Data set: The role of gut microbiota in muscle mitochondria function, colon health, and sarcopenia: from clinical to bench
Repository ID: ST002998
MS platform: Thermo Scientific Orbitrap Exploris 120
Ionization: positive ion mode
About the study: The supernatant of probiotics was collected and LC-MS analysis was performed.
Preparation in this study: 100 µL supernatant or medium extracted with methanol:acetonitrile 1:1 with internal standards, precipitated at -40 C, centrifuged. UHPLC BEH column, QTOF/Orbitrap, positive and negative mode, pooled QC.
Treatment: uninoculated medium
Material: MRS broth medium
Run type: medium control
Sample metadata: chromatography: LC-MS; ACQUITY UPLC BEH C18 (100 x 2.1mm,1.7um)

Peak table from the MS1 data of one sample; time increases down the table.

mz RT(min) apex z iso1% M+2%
797.4 3.84 2.0e6 1 36 -
357.2 3.84 1.1e6 - - -
714.3 3.84 1.1e6 - - -
238.0 3.84 1.1e6 - - -
404.2 3.84 8.8e5 - - -
752.4 3.84 6.6e5 1 46 -
252.1 3.86 4.9e6 - - -
303.2 3.86 2.5e6 - - -
304.2 3.86 2.3e6 1 18 -
409.2 3.86 2.1e6 - - -
203.1 3.86 1.6e6 - - -
414.2 3.86 1.5e6 - - -
323.1 3.86 1.4e6 - - -
198.1 3.86 1.3e6 - - -
456.2 3.86 1.3e6 - - -
310.1 3.86 1.2e6 - - -
457.3 3.86 1.2e6 - - -
972.4 3.86 1.1e6 1 55 -
562.3 3.86 1.0e6 - - -
438.2 3.86 9.0e5 - - -
400.3 3.86 8.0e5 - - -
204.1 3.86 7.2e5 - - -
563.3 3.86 6.2e5 - - -
102.1 3.87 7.7e6 1 4 -
529.3 3.87 4.0e6 1 26 -
821.4 3.87 3.9e6 1 42 13
551.2 3.87 2.5e6 1 25 -
268.1 3.87 2.2e6 - - -
630.3 3.87 2.2e6 1 30 -
391.2 3.87 2.1e6 1 12 -
154.1 3.87 1.7e6 - - -
816.9 3.87 1.6e6 - - -
825.4 3.87 1.6e6 1 70 -
331.2 3.87 1.5e6 1 19 -
817.4 3.87 1.4e6 - - -
825.9 3.87 1.3e6 - - -
827.9 3.87 1.3e6 1 39 -
890.4 3.87 1.2e6 - - -
277.1 3.87 1.2e6 - - -
405.2 3.87 1.2e6 - - -
890.9 3.87 1.1e6 - - -
828.4 3.87 9.8e5 1 40 -
659.3 3.87 8.6e5 - - -
482.3 3.87 7.7e5 - - -
567.2 3.87 7.6e5 - - -
415.1 3.87 7.4e5 - - -
686.9 3.87 6.4e5 1 33 -
687.3 3.87 6.2e5 - - -
418.2 3.87 5.4e5 - - -
689.3 3.87 5.3e5 - - -
242.1 3.88 7.9e6 - - -
290.1 3.88 3.0e6 - - -
471.3 3.88 2.3e6 - - -
250.1 3.88 1.9e6 - - -
388.3 3.88 1.3e6 - - -
426.2 3.88 1.3e6 - - -
431.2 3.88 1.1e6 - - -
240.1 3.88 9.9e5 - - -
266.1 3.88 9.8e5 - - -
608.3 3.88 6.2e5 1 52 -
481.2 3.88 6.2e5 - - -
677.3 3.88 5.9e5 - - -
713.4 3.88 5.3e5 - - -
295.1 3.89 3.4e6 - - -
257.1 3.89 2.9e6 - - -
484.2 3.89 2.5e6 - - -
553.8 3.89 2.3e6 1 24 -
586.3 3.89 1.4e6 1 35 -
446.2 3.89 1.4e6 - - -
585.3 3.89 1.1e6 - - -
285.1 3.89 1.1e6 - - -
225.1 3.89 6.7e5 - - -
306.1 3.89 6.4e5 - - -
501.2 3.89 6.3e5 - - -
596.3 3.89 5.3e5 1 51 -
365.1 3.90 4.8e6 - - -
201.1 3.90 4.1e6 - - -
396.2 3.90 1.5e6 - - -
554.3 3.90 1.4e6 - - -
549.1 3.90 1.4e6 1 40 -
395.2 3.90 1.3e6 - - -
628.3 3.90 1.0e6 - - -
835.4 3.90 9.1e5 1 50 -
205.1 3.90 7.3e5 - - -
309.1 3.90 6.7e5 - - -
715.9 3.90 5.9e5 - - -
572.3 3.90 5.2e5 - - -
320.1 3.91 6.0e6 - - -
249.1 3.91 4.6e6 - - -
88.0 3.91 4.5e6 - - -
360.1 3.91 3.1e6 - - -
220.1 3.91 2.8e6 - - -
476.2 3.91 2.7e6 - - -
390.2 3.91 2.4e6 - - -
116.0 3.91 2.2e6 - - -
800.4 3.91 1.9e6 1 48 -
393.1 3.91 1.7e6 1 16 -
720.4 3.91 1.3e6 - - -
74.0 3.91 1.1e6 - - -
507.3 3.91 1.1e6 1 31 -
325.1 3.91 9.6e5 - - -
715.4 3.91 8.6e5 - - -
462.2 3.91 8.3e5 - - -
412.1 3.91 5.7e5 - - -
616.3 3.91 5.5e5 - - -
342.1 3.92 5.2e6 - - -
343.2 3.92 2.6e6 - - -
383.2 3.92 2.3e6 - - -
366.1 3.92 2.1e6 1 16 -
819.4 3.92 9.4e5 - - -
853.9 3.92 8.7e5 1 44 -
919.5 3.92 8.1e5 1 62 -
653.3 3.92 7.8e5 1 41 -
590.2 3.92 7.5e5 1 35 -
520.2 3.92 7.5e5 1 25 -
430.2 3.92 7.2e5 - - -
324.1 3.92 7.0e5 - - -
845.4 3.92 6.7e5 1 44 -
717.9 3.92 6.4e5 - - -
845.9 3.92 5.9e5 - - -
706.9 3.92 5.5e5 - - -
854.4 3.92 5.4e5 - - -
333.2 3.93 3.1e6 1 14 -
629.3 3.93 2.8e6 - - -
651.3 3.93 1.7e6 1 25 -
417.2 3.93 1.7e6 1 23 -
642.8 3.93 1.5e6 1 24 -
384.1 3.93 1.5e6 - - -
631.8 3.93 1.5e6 - - -
643.3 3.93 1.2e6 - - -
400.7 3.93 9.1e5 - - -
632.3 3.93 8.9e5 - - -
612.1 3.93 8.3e5 - - -
881.4 3.93 5.1e5 - - -
218.1 3.94 6.9e6 - - -
374.2 3.94 2.3e6 - - -
602.3 3.94 1.5e6 - - -
472.3 3.94 1.5e6 1 22 -
590.3 3.94 1.1e6 1 25 -
378.1 3.94 1.0e6 - - -
231.1 3.94 9.8e5 - - -
742.8 3.94 6.3e5 - - -
880.9 3.94 6.1e5 1 63 -
744.3 3.94 5.9e5 - - -
743.3 3.94 5.7e5 - - -
775.9 3.94 5.2e5 - - -
348.1 3.96 6.2e6 1 9 -
276.2 3.96 6.0e6 - - -
542.3 3.96 2.0e6 1 20 9
180.1 3.96 1.9e6 1 7 -
589.1 3.96 1.7e6 - - -
635.3 3.96 1.3e6 1 33 -
573.3 3.96 1.1e6 - - -
740.9 3.96 7.6e5 - - -
731.9 3.96 7.6e5 - - -
535.2 3.96 7.5e5 - - -
732.3 3.96 6.1e5 - - -
776.4 3.96 5.2e5 - - -
303.1 3.97 7.3e6 - - -
660.8 3.97 1.9e6 - - -
456.2 3.97 1.7e6 1 33 -
652.3 3.97 1.1e6 - - -
686.3 3.97 1.1e6 - - -
660.3 3.97 1.0e6 - - -
232.1 3.97 9.0e5 - - -
708.3 3.97 8.8e5 - - -
671.3 3.97 8.0e5 1 43 -
652.8 3.97 7.2e5 - - -
568.8 3.97 6.1e5 - - -
671.8 3.97 5.9e5 - - -
589.3 3.97 5.6e5 - - -
564.2 3.97 5.5e5 1 32 -
186.1 3.98 7.4e6 1 13 -
440.2 3.98 3.6e6 1 20 -
551.3 3.98 1.9e6 1 35 -
360.7 3.98 1.6e6 - - -
639.3 3.98 1.3e6 1 38 -
709.4 3.98 9.3e5 - - -
786.4 3.98 7.2e5 - - -
511.3 3.98 7.0e5 - - -
169.1 3.98 6.1e5 - - -
315.2 3.98 6.0e5 - - -
285.1 3.99 1.6e6 - - -
347.2 3.99 1.0e6 - - -
413.2 3.99 1.0e6 - - -
661.3 3.99 1.0e6 1 45 -
487.3 3.99 7.3e5 - - -
509.3 3.99 6.7e5 - - -
646.3 3.99 6.4e5 - - -
670.3 3.99 5.3e5 - - -
582.3 4.00 6.4e6 1 30 -
343.2 4.00 5.7e6 1 13 -
235.1 4.00 2.2e6 - - -
248.1 4.00 2.1e6 - - -
227.1 4.00 2.1e6 - - -
723.4 4.00 2.0e6 - - -
723.9 4.00 1.6e6 - - -
729.3 4.00 1.4e6 - - -
725.8 4.00 1.2e6 1 32 -
714.9 4.00 1.1e6 - - -
